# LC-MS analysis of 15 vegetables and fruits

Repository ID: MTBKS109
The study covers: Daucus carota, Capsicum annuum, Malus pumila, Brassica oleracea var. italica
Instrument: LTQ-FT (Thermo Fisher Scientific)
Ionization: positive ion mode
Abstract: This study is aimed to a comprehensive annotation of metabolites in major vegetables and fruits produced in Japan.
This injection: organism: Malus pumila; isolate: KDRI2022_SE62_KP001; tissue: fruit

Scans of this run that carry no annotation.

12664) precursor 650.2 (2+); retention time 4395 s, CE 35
398.0	58
524.1	999

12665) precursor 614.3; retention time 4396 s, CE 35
253.3	881
342.8	395
344.0	541
345.2	267
362.1	813
442.4	268
487.5	714
488.6	606
497.3	273
526.2	213
568.4	373
591.4	349
596.1	999
596.8	366

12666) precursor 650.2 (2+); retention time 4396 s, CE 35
398.0	134
524.1	999

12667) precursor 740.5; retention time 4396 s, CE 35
599.5	999

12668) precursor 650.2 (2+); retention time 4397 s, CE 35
398.1	26
524.4	999

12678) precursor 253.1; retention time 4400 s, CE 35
128.9	75
129.9	46
150.9	660
152.0	999
153.1	135
155.2	30
168.2	70
180.1	81
182.1	62
183.1	30
198.0	64
226.0	190
239.1	205
240.0	30

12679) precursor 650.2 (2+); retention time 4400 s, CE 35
352.1	21
398.1	136
524.1	999

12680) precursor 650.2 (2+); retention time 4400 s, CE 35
524.5	999
525.1	31

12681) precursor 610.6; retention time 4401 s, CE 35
311.8	107
354.4	79
355.2	86
357.2	248
358.1	254
484.0	158
484.7	93
536.0	121
564.2	999
565.3	154
587.6	93
592.3	206
593.2	153
594.1	228

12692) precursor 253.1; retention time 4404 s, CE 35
102.9	53
128.9	52
150.9	928
151.9	999
153.0	56
153.9	48
155.9	49
168.1	62
180.2	99
197.1	70
197.9	117
226.1	99
239.1	222
253.3	162

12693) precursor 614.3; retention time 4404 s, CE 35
252.9	177
307.4	153
317.2	220
344.1	448
362.1	404
399.4	137
487.7	999
488.7	181
541.2	178
568.0	294
586.2	235
596.0	844
597.2	478
602.6	147

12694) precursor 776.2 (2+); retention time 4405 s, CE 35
481.3	204
485.4	180
507.0	451
523.4	249
524.6	320
525.3	149
650.1	193
669.3	172
671.9	143
692.4	151
741.3	166
753.1	158
758.0	461
758.7	999

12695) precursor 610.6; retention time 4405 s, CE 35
354.9	375
357.2	422
358.3	337
451.3	278
494.4	242
552.5	226
563.7	304
564.3	999
565.2	321
574.8	404
587.4	425
592.3	687
593.0	322
610.2	248

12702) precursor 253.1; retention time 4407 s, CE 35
124.0	71
129.1	104
130.0	93
133.2	41
150.9	944
152.0	999
153.0	105
166.0	44
168.1	49
186.1	49
226.1	173
239.1	277
239.9	49
253.5	99

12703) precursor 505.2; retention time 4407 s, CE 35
209.1	213
253.1	993
283.2	617
291.1	262
329.4	243
333.4	514
341.1	295
375.2	217
407.4	279
447.1	444
458.9	347
487.5	999
495.7	262
496.4	546

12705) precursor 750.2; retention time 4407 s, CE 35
253.0	279
496.4	405
498.1	638
556.3	300
623.5	692
667.6	325
701.6	262
703.3	381
704.1	539
713.3	223
717.7	480
727.0	399
731.5	999
732.5	833

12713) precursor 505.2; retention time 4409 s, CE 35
237.2	157
243.2	196
253.1	278
270.9	205
313.2	336
357.3	206
365.2	191
366.9	184
401.8	145
431.3	614
459.2	303
471.3	422
486.5	239
487.4	999

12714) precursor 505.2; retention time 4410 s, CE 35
253.3	999
254.2	514
255.1	139
283.1	159
305.5	180
306.9	148
337.4	201
384.9	141
397.5	186
406.8	181
417.5	135
470.5	269
487.6	893
488.5	601

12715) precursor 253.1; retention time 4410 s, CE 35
103.0	79
129.0	114
130.0	131
130.9	78
151.1	432
152.1	999
153.0	723
154.1	74
167.1	51
168.1	86
227.1	146
237.1	114
239.4	72
240.2	265

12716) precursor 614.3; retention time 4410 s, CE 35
198.4	206
334.3	179
344.0	217
345.0	167
352.2	221
484.3	184
487.8	999
523.7	308
533.9	158
567.4	167
568.3	206
578.1	219
595.8	926
596.6	266

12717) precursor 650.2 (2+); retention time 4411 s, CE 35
524.4	999
525.2	51

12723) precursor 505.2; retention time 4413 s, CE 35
235.2	288
239.1	286
253.0	694
283.0	309
299.2	393
373.3	383
401.2	300
413.3	312
417.5	333
431.3	333
445.3	287
455.2	350
485.7	444
487.3	999

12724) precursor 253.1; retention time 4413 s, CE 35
130.0	220
131.0	67
150.9	544
152.0	999
153.0	796
154.0	75
181.0	84
185.3	69
197.2	74
199.1	95
227.1	155
238.5	69
239.2	60
240.0	270

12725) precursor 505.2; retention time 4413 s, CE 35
205.1	183
253.3	482
254.1	253
254.7	195
310.5	400
317.3	206
383.3	406
391.2	300
399.3	226
420.1	237
447.4	583
459.6	286
487.3	938
488.5	999

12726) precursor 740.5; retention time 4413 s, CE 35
599.5	999
600.5	349

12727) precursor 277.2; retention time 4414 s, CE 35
235.1	999

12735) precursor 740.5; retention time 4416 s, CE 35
599.5	999

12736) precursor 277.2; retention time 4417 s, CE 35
235.1	999

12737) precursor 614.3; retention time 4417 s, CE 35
221.2	155
253.0	196
425.4	227
428.3	158
448.5	153
484.1	238
512.6	226
540.2	241
548.3	167
554.4	295
567.5	152
568.4	240
596.2	999
597.4	168

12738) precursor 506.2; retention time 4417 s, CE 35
225.1	237
247.4	244
271.3	470
321.1	292
404.6	294
433.5	339
446.7	703
447.5	262
460.1	259
470.2	279
487.6	999
488.7	663
493.6	269
498.3	246

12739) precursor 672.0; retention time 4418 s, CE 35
249.0	307
322.9	353
351.3	333
367.3	420
441.3	330
540.1	281
556.3	326
567.3	999
598.3	258
613.3	280
633.1	425
635.1	282
653.6	573
655.6	373

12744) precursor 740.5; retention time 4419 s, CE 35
599.5	999

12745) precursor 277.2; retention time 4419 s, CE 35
235.1	999

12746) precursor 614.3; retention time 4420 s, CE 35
211.2	321
227.4	396
280.4	749
306.9	671
344.1	324
352.2	688
466.3	326
510.2	231
539.9	316
567.7	592
578.4	255
596.0	659
597.2	999
598.4	506

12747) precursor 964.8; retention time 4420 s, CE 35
446.3	308
594.9	265
623.4	440
670.3	522
683.6	469
744.5	999
790.4	292
825.9	264
888.0	402
900.0	783
927.6	362
945.8	348
946.7	528
964.5	292

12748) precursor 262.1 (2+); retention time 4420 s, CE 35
146.0	111
160.0	38
188.0	20
202.1	296
203.2	98
206.0	999
207.1	31
246.0	26
247.1	599
248.1	23
262.2	54

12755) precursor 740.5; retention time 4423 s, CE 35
599.6	999

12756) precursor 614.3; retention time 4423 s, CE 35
281.1	251
335.5	292
426.4	260
511.4	235
539.6	386
542.9	283
553.4	244
555.8	293
568.1	699
571.0	317
577.9	561
595.2	276
596.7	999
605.0	246

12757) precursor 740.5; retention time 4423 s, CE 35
599.5	999
600.5	451

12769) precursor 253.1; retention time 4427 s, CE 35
109.1	59
128.9	82
130.0	133
151.0	978
151.9	999
152.9	130
168.1	92
171.9	62
180.2	73
197.1	61
226.1	96
236.0	104
239.1	270
252.9	88

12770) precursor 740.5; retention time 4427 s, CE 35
599.6	999
600.5	431

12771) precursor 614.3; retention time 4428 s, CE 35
307.5	238
317.9	190
342.5	170
364.1	174
441.1	180
462.7	210
471.1	218
525.8	527
543.1	198
568.2	206
572.7	247
591.3	191
596.3	999
604.1	184

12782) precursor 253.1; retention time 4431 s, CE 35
128.9	220
130.0	59
150.9	984
151.9	999
155.1	54
156.0	39
180.1	208
198.0	279
226.1	214
227.1	52
236.1	58
239.1	180
240.0	48
253.2	99

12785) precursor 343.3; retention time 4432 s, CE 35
307.4	31
325.2	999

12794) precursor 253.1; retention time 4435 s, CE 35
128.8	49
151.0	831
152.0	999
153.0	226
168.1	139
180.0	46
185.9	53
198.1	64
199.5	43
226.1	111
236.1	73
238.0	93
239.1	286
253.2	134

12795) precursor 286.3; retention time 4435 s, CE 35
268.3	999
286.4	27

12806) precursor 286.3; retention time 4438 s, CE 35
268.4	999

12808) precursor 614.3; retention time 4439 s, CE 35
222.3	756
295.1	646
349.5	658
425.3	882
525.6	841
527.4	568
564.4	730
566.0	814
568.2	682
578.1	746
596.2	718
597.1	999
599.5	516
605.1	493

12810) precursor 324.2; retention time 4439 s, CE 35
212.1	28
268.1	999

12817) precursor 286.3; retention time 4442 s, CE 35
268.3	999
286.4	24

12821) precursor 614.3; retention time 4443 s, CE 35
221.7	298
436.2	583
473.3	355
517.5	322
526.4	350
551.2	415
552.4	369
567.6	636
569.5	545
572.2	355
578.3	586
582.4	421
596.2	999
599.5	611

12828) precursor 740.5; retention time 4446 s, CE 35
599.5	999

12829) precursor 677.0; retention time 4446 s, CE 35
286.2	999
360.5	194
415.5	579
423.1	291
427.4	378
471.2	263
497.6	363
515.2	261
521.5	244
606.4	218
653.3	365
657.7	190
658.8	780
661.4	401

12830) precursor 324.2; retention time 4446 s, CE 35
212.1	32
268.1	999

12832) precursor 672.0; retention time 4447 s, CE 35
325.0	209
353.0	232
365.2	231
441.5	237
485.3	255
520.4	254
539.1	301
567.3	557
576.7	277
611.5	467
625.7	340
635.8	278
649.3	303
653.3	999

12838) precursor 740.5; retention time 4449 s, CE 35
599.6	999

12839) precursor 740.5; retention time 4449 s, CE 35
599.5	999
600.6	380

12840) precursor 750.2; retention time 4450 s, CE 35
266.8	392
351.3	441
431.5	370
475.1	383
587.5	999
667.5	357
679.8	358
689.8	662
693.3	360
702.5	651
705.7	344
714.2	599
717.3	589
732.5	680

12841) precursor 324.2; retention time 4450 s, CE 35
212.1	35
268.2	999

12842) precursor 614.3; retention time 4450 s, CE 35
352.6	168
359.1	156
398.4	194
414.3	165
432.4	157
449.7	161
499.6	184
509.3	169
520.6	140
534.3	260
578.3	148
591.2	403
596.1	999
605.2	199

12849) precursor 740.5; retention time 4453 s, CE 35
599.5	999

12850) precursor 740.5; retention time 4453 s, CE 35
599.5	999
600.5	415

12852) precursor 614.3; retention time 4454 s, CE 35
341.5	208
352.2	253
365.3	221
465.1	323
515.4	309
533.5	476
540.3	249
556.4	247
568.2	585
575.0	204
590.9	596
595.4	548
596.2	999
614.4	475

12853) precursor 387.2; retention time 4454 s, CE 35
118.9	328
126.8	417
134.9	256
233.1	199
255.1	394
262.5	188
263.2	382
265.1	432
281.1	472
296.8	295
351.2	247
355.4	193
368.5	589
369.3	999

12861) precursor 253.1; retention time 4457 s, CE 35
128.2	81
129.1	141
130.0	109
146.0	79
150.9	992
151.9	999
153.9	65
186.0	91
198.0	58
226.1	230
236.1	113
239.0	263
240.2	54
244.5	89

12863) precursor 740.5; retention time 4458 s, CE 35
599.5	999
600.6	370

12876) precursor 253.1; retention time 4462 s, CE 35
128.8	86
130.0	117
150.9	999
152.0	706
152.9	56
157.9	53
170.0	54
186.1	59
198.1	59
206.1	49
226.1	112
236.1	174
239.1	362
253.1	405

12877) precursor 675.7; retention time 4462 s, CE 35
387.3	336
394.4	326
399.1	309
495.5	463
545.4	999
587.2	423
595.3	344
601.6	369
615.7	323
639.5	330
640.4	327
657.2	787
658.0	320
675.9	336

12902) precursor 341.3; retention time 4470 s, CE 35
307.2	53
325.2	999

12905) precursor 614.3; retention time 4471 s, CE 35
306.6	371
371.3	428
375.2	357
404.3	348
454.5	357
489.1	432
526.6	372
543.2	411
548.6	289
568.2	390
577.7	340
591.8	304
595.9	999
596.9	756

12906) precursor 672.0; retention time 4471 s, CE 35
427.2	188
461.4	152
536.6	215
566.9	236
579.4	163
583.5	162
584.3	181
611.5	195
625.4	270
634.0	239
635.2	213
639.6	212
653.4	999
664.6	239

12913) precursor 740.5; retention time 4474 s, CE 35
599.6	999

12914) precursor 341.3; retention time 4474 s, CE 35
307.2	29
325.2	999

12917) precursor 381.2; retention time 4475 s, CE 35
321.3	22
323.2	60
335.4	31
363.3	999
364.4	27

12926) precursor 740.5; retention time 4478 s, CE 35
599.5	999

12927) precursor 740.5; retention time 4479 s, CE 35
599.5	999
600.6	371

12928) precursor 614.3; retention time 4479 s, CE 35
301.4	273
384.3	279
426.4	279
451.9	343
479.6	276
491.1	236
508.7	239
523.7	219
551.0	342
555.1	217
567.6	256
595.7	999
596.5	264
605.0	251

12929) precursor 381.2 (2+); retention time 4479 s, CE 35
293.3	37
321.3	29
323.1	46
335.1	33
363.3	999
364.3	46

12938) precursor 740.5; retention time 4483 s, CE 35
599.5	999

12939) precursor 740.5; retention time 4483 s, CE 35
599.5	999
600.5	331

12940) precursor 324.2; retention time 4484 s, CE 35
212.2	33
268.2	999

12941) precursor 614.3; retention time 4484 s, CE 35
305.5	320
352.2	470
381.5	905
400.2	461
414.3	401
443.5	460
444.3	309
452.2	490
495.5	367
513.8	457
524.1	367
596.0	940
596.7	999
597.6	540

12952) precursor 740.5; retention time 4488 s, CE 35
599.5	999
600.5	362

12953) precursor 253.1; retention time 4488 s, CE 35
128.8	113
150.9	828
152.0	999
152.9	108
172.0	72
185.1	85
192.1	70
198.2	94
226.1	123
236.1	255
237.3	64
238.1	154
239.0	177
253.1	230

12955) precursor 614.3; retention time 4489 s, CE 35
306.3	563
385.2	427
399.3	380
402.3	569
405.3	456
410.4	371
425.8	546
457.1	412
460.1	451
468.1	463
567.7	611
569.1	462
573.1	422
596.6	999

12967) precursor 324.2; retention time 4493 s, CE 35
212.1	32
268.1	999

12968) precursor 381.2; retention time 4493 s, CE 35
290.5	23
291.3	27
308.3	24
321.2	33
323.2	43
335.1	30
363.3	999
364.3	25

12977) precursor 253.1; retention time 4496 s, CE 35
128.9	71
130.0	214
150.9	731
151.9	999
162.4	64
179.0	111
190.1	54
198.1	141
200.1	70
226.0	233
236.0	322
239.0	246
240.2	58
253.0	141

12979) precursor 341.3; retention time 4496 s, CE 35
307.2	30
325.2	999

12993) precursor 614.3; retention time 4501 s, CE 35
305.7	627
336.5	652
397.5	585
423.3	963
437.2	577
451.6	709
484.3	999
553.5	542
563.2	728
567.8	863
578.9	875
595.6	929
596.4	884
597.8	789

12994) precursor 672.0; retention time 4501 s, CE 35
279.1	555
365.4	461
455.2	436
485.4	323
495.4	376
566.8	886
567.6	916
625.4	703
627.0	454
635.5	274
651.6	271
653.5	999
654.4	495
657.4	393
